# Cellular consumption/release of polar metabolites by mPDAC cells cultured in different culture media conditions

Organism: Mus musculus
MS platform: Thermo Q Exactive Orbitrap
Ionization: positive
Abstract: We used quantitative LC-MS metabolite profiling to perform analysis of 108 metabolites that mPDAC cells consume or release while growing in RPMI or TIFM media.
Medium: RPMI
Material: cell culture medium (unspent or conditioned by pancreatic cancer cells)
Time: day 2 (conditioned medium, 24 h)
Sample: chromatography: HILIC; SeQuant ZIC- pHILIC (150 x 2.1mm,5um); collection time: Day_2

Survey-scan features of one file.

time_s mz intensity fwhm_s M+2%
11 104.071 3.9e6 10 -
32 104.071 3.9e6 16 -
38 130.159 1.3e6 76 -
39 104.071 4.1e6 7 -
47 104.071 4.1e6 9 -
72 104.071 4.3e6 16 -
82 104.071 4.5e6 16 -
84 83.061 1.4e6 133 -
86 81.045 1.2e6 29 -
95 104.071 4.8e6 16 -
95 74.097 6.3e5 20 -
105 194.085 9.0e5 10 -
107 792.628 6.5e5 11 -
108 637.305 2.2e6 13 -
108 669.641 1.5e6 13 -
108 587.545 9.5e5 18 -
108 672.669 9.1e5 14 -
109 671.657 3.5e6 14 -
109 934.642 2.5e6 11 23
109 647.665 2.1e6 14 -
109 480.317 1.4e6 7 -
109 688.609 9.7e5 14 -
109 72.814 6.5e5 7 -
111 654.333 3.5e7 13 10
111 680.481 1.8e7 12 11
111 638.338 9.0e6 14 11
111 532.441 7.6e6 15 -
111 783.676 4.8e6 19 -
111 673.672 3.1e6 15 -
111 663.455 2.9e6 11 -
111 677.703 1.8e6 14 -
111 72.703 1.7e6 13 -
111 808.680 1.5e6 8 -
111 645.650 1.3e6 12 -
111 492.325 1.1e6 14 -
111 950.636 9.7e5 13 -
111 75.608 8.7e5 11 -
111 159.530 8.1e5 6 -
112 811.699 7.1e6 15 -
112 785.692 6.8e6 16 -
112 781.661 5.6e6 19 -
112 741.641 4.7e6 21 -
112 809.684 3.9e6 14 -
112 766.531 3.2e6 13 -
112 794.666 3.0e6 17 -
112 660.578 2.1e6 16 -
112 895.705 1.8e6 20 -
112 807.669 1.4e6 16 -
112 787.707 1.3e6 20 -
112 854.584 1.2e6 12 -
112 670.654 1.2e6 13 -
112 856.755 1.2e6 14 -
112 777.633 1.1e6 19 -
112 832.242 1.0e6 9 62
112 799.645 1.0e6 22 -
112 159.529 1.0e6 19 -
112 760.646 9.2e5 20 -
112 898.611 9.2e5 12 -
112 487.406 8.0e5 15 -
112 897.720 7.9e5 24 -
112 819.677 7.7e5 10 -
112 808.586 7.7e5 20 -
112 643.634 6.8e5 13 -
113 824.703 7.1e7 17 -
113 826.718 5.3e7 17 -
113 822.687 3.6e7 17 -
113 828.734 2.9e7 17 -
113 798.695 2.7e7 19 -
113 742.638 2.0e7 20 -
113 800.711 1.9e7 19 12
113 796.680 1.5e7 16 -
113 821.684 1.1e7 16 -
113 779.645 1.0e7 19 -
113 813.715 7.0e6 15 -
113 546.402 5.8e6 16 6
113 795.676 4.9e6 17 -
113 391.285 3.3e6 14 -
113 778.641 3.1e6 16 -
113 675.687 3.0e6 15 -
113 91.633 2.9e6 17 -
113 757.669 1.8e6 24 -
113 91.409 1.4e6 17 -
113 92.080 1.2e6 17 -
113 768.657 1.2e6 17 -
113 91.631 1.1e6 17 -
113 419.316 1.1e6 13 -
113 548.302 1.1e6 13 -
113 621.311 1.1e6 9 -
113 482.406 1.0e6 15 -
113 812.615 9.9e5 15 -
113 463.333 9.2e5 14 -
113 91.521 9.1e5 16 -
113 674.683 8.9e5 14 -
113 91.855 8.6e5 16 -
113 647.460 8.3e5 14 -
113 458.421 8.0e5 10 -
113 731.619 8.0e5 27 -
113 854.740 7.8e5 12 -
113 727.631 7.8e5 24 -
113 832.763 6.8e5 20 -
113 865.314 6.4e5 22 -
114 634.453 6.3e6 14 10
114 590.428 5.8e6 15 12
114 502.375 5.4e6 15 -
114 755.654 4.9e6 23 -
114 678.479 4.6e6 15 -
114 458.349 4.1e6 16 -
114 722.506 3.9e6 15 19
114 770.672 2.7e6 17 -
114 815.730 2.6e6 15 -
114 760.585 2.5e6 20 -
114 91.857 2.4e6 17 -
114 586.542 2.2e6 22 -
114 754.651 1.5e6 19 -
114 733.620 1.5e6 21 -
114 159.533 1.2e6 14 -
114 450.380 9.9e5 22 -
114 421.286 9.4e5 13 -
114 793.662 8.9e5 10 -
114 88.967 8.9e5 16 -
114 504.432 8.8e5 16 -
114 836.615 8.6e5 15 -
114 628.552 7.7e5 16 -
114 638.143 7.3e5 10 -
115 713.609 1.6e7 27 -
115 830.749 6.8e6 17 -
115 376.343 3.2e6 33 -
115 820.680 2.4e6 17 -
115 810.601 2.3e6 19 -
115 810.558 2.1e6 14 -
115 614.572 1.6e6 24 -
115 788.616 1.5e6 15 -
115 772.688 1.2e6 19 -
115 88.743 1.2e6 17 -
115 359.316 1.0e6 35 -
115 423.352 7.8e5 16 -
115 786.601 7.7e5 19 -
115 79.289 7.4e5 26 -
115 364.343 7.2e5 20 -
115 76.174 6.7e5 14 -
115 792.754 6.6e5 16 -
115 758.222 6.5e5 18 -
115 786.702 6.4e5 16 -
116 829.745 2.9e6 17 -
116 744.644 2.3e6 20 -
116 414.322 2.2e6 19 -
116 438.380 2.1e6 14 -
116 753.639 1.1e6 22 -
116 834.601 7.0e5 16 -
117 800.652 3.6e6 21 -
117 79.400 2.7e6 24 -
117 394.353 2.3e6 21 -
117 373.296 2.1e6 19 -
117 703.576 1.7e6 22 -
117 651.539 1.4e6 27 -
117 79.511 1.3e6 24 -
117 718.565 8.1e5 23 -
117 782.569 7.6e5 17 -
119 714.606 6.9e7 26 12
119 390.322 9.4e6 21 -
119 376.260 8.6e6 21 -
119 688.581 8.6e6 26 4
119 704.584 4.2e6 23 -
119 732.617 3.3e6 26 -
119 350.327 2.4e6 21 -
119 422.349 2.0e6 21 -
119 362.291 1.3e6 17 -
119 279.160 1.2e6 30 -
119 76.284 1.0e6 15 -
119 79.398 9.5e5 28 -
119 392.338 9.4e5 19 -
119 828.669 8.3e5 19 -
119 402.339 8.2e5 17 -
119 320.317 7.9e5 19 -
119 615.576 7.7e5 26 -
119 650.541 7.2e5 12 -
120 393.287 5.9e7 20 3
120 416.216 3.9e6 22 -
120 719.561 3.0e6 29 15
120 374.308 1.6e6 21 -
120 799.744 1.6e6 23 -
120 404.221 1.4e6 15 -
120 355.285 1.4e6 17 -
120 747.593 1.2e6 22 -
120 395.278 9.7e5 17 -
120 771.504 7.1e5 16 -
121 348.312 5.6e6 30 -
121 331.285 2.8e6 34 -
121 336.312 2.0e6 19 -
121 768.539 1.9e6 14 -
121 793.757 1.6e6 23 -
121 381.298 1.2e6 21 -
122 686.574 8.6e7 23 -
122 432.239 2.6e7 20 5
122 685.578 2.0e7 23 -
122 380.338 1.3e6 21 -
122 679.569 1.3e6 12 -
122 370.296 7.9e5 19 -
122 700.590 7.4e5 21 -
122 281.139 6.3e5 26 -
123 415.212 1.4e7 21 -
123 76.285 3.7e6 15 -
123 387.181 1.8e6 16 -
123 770.502 1.6e6 20 -
123 717.615 1.5e6 26 -
123 76.397 1.5e6 22 -
123 292.285 1.4e6 19 -
123 387.194 1.2e6 16 -
123 76.174 9.6e5 16 -
123 437.194 7.3e5 16 -
124 404.208 6.0e6 17 6
124 658.544 4.0e6 17 -
124 691.530 2.8e6 28 -
124 313.274 1.3e6 31 -
124 349.315 1.2e6 27 -
124 306.301 1.1e6 16 -
124 375.312 9.9e5 21 -
124 652.543 8.7e5 21 -
124 275.259 6.6e5 22 -
126 690.533 8.7e5 16 -
126 316.213 7.4e5 13 -
127 705.588 1.8e6 24 -
127 449.350 8.8e5 23 -
128 659.547 1.5e6 20 -
128 657.547 8.8e5 19 -
128 413.307 7.7e5 24 -
130 496.341 1.8e6 25 -
130 524.373 1.1e6 23 -
130 544.413 9.1e5 21 -
133 452.285 2.2e6 41 -
133 228.196 9.9e5 34 -
133 790.549 7.0e5 22 -
134 546.429 8.7e5 21 -
138 432.280 6.5e5 13 -
142 388.255 1.0e6 12 -
144 410.327 1.7e6 13 -
144 344.229 1.5e6 9 -
148 300.202 2.4e6 8 16
149 192.160 3.8e7 8 -
149 299.150 1.8e6 8 -
149 174.149 1.4e6 8 -
150 256.176 3.2e6 7 -
150 239.149 2.6e6 7 -
150 256.166 1.3e6 14 -
150 316.176 1.1e6 8 -
150 261.122 9.7e5 12 -
150 321.132 8.9e5 10 -
152 239.140 5.0e6 13 -
153 195.123 2.6e6 11 -
153 212.150 1.3e6 11 -
153 105.043 1.0e6 75 -
153 124.087 8.3e5 48 -
153 194.085 7.7e5 47 -
154 353.267 1.6e6 17 -
156 212.096 1.2e7 52 4
156 336.361 1.4e6 35 -
158 190.108 2.6e6 45 -
159 104.071 7.4e6 12 -
160 202.181 1.8e6 50 -
164 181.026 1.1e6 15 -
165 104.071 7.0e6 30 -
165 198.053 1.8e6 15 -
166 222.053 1.5e6 16 -
168 168.124 7.7e5 16 -
170 151.097 8.2e5 15 -
173 309.135 7.3e6 16 -
178 74.097 7.6e5 76 -
198 129.076 9.8e6 15 -
210 202.181 7.7e6 8 -
210 168.123 7.7e5 8 -
211 239.140 6.5e6 10 -
211 124.087 4.2e6 6 -
211 256.166 1.9e6 7 -
211 83.061 1.8e6 50 -
211 190.128 1.5e6 7 -
211 81.045 1.4e6 320 -
211 141.079 1.2e6 7 -
211 188.121 1.1e6 6 -
211 169.134 7.2e5 7 -
211 127.087 6.7e5 8 -
212 129.076 2.7e8 6 -
212 123.056 1.5e8 6 -
212 309.134 3.1e7 7 -
212 163.118 1.2e7 5 -
212 128.072 1.1e7 6 -
212 131.091 5.3e6 6 -
212 170.102 2.5e6 6 -
212 149.102 2.3e6 6 -
212 308.131 2.3e6 7 -
212 130.073 1.7e6 6 -
212 311.130 1.4e6 7 -
212 113.071 1.1e6 6 -
212 164.082 1.1e6 7 -
212 125.071 1.0e6 6 -
212 208.155 6.8e5 6 -
213 171.150 5.8e6 10 -
213 235.120 2.8e6 7 4
213 124.053 9.6e5 6 -
213 215.100 6.8e5 7 -
214 167.093 2.5e6 8 -
216 118.087 3.4e6 160 -
217 196.071 2.5e6 10 -
217 190.050 9.7e5 10 -
219 144.983 7.2e6 17 40
220 175.109 1.4e6 10 -
222 104.071 5.4e6 12 -
224 355.064 2.5e6 13 4
226 166.072 1.2e6 11 -
229 74.097 8.6e5 41 -
229 148.043 8.1e5 12 5
243 170.075 7.6e5 11 -
245 104.071 6.4e6 31 -
246 170.082 1.1e8 14 -
246 152.071 1.3e7 14 -
246 150.113 2.3e6 14 -
246 196.078 1.3e6 12 -
247 134.060 2.1e6 14 -
247 83.061 1.4e6 10 -
247 274.056 1.2e6 14 6
249 139.051 2.9e6 12 -
254 168.066 1.3e6 13 -
263 74.097 8.4e5 17 -
266 232.119 2.8e6 18 -
271 282.120 1.5e6 17 -
272 146.064 1.2e6 17 -
274 283.123 2.1e7 17 -
274 181.109 6.6e5 15 -
280 104.071 5.6e6 10 -
281 74.097 8.5e5 55 -
285 115.087 1.7e6 6 -
287 294.155 1.1e6 21 -
288 141.079 1.7e7 7 -
289 115.087 2.0e6 10 -
289 120.104 1.3e6 13 -
291 325.129 2.2e6 18 -
292 141.079 1.9e7 10 -
292 140.076 6.6e5 15 -
297 104.071 5.9e6 15 -
302 181.109 1.6e6 14 -
308 88.076 1.5e6 19 -
308 114.067 1.0e6 14 -
309 118.082 8.7e5 14 -
310 117.085 9.0e7 14 -
310 149.102 1.4e6 14 -
311 220.119 8.0e6 19 -
311 233.163 3.6e6 11 -
311 166.073 8.4e5 17 -
311 183.116 6.3e5 16 -
312 229.149 4.0e6 18 -
312 310.129 1.4e6 22 -
312 242.100 6.6e5 19 -
314 328.140 7.7e6 20 2
314 83.061 1.5e6 102 -
321 245.096 3.2e6 17 -
323 410.175 7.6e5 13 -
324 166.079 9.3e5 11 -
324 166.093 7.0e5 19 -
326 175.117 1.7e6 17 -
327 166.087 1.2e8 17 -
327 207.113 2.4e6 17 -
328 120.081 1.0e7 16 -
329 166.097 8.2e5 17 -
334 182.103 9.8e5 17 -
342 104.071 7.0e6 72 -
346 150.086 1.9e6 17 -
347 294.155 4.1e7 24 2
347 276.145 9.0e6 24 -
350 112.051 1.3e6 7 -
351 132.102 1.7e6 4 -
352 345.088 6.0e6 26 3
353 228.098 4.2e6 17 1
353 112.051 1.5e6 10 -
353 245.127 1.1e6 16 -
354 142.063 4.0e7 17 -
354 164.045 3.1e6 14 -
354 137.046 1.2e6 17 -
354 205.072 8.5e5 14 -
356 86.097 6.4e5 5 -
359 130.159 4.1e6 27 -
362 86.097 6.2e6 6 -
362 273.158 4.2e6 13 -
363 121.072 1.3e6 10 -
367 219.126 2.8e6 14 -
369 134.118 1.1e6 26 -
370 132.102 4.6e8 14 -
370 86.097 1.6e7 13 -
370 173.129 7.4e6 14 -
370 138.122 2.7e6 15 -
370 114.055 2.0e6 16 -
370 133.100 1.3e6 14 -
370 343.190 1.0e6 12 -
370 207.125 8.1e5 308 -
371 171.113 7.8e6 101 -
371 370.234 2.3e6 15 -
371 74.097 6.6e5 38 -
372 132.107 3.2e6 15 -
373 132.096 1.3e6 13 -
376 259.104 2.0e6 15 -
376 338.342 2.0e6 339 5
377 268.135 6.7e5 14 -
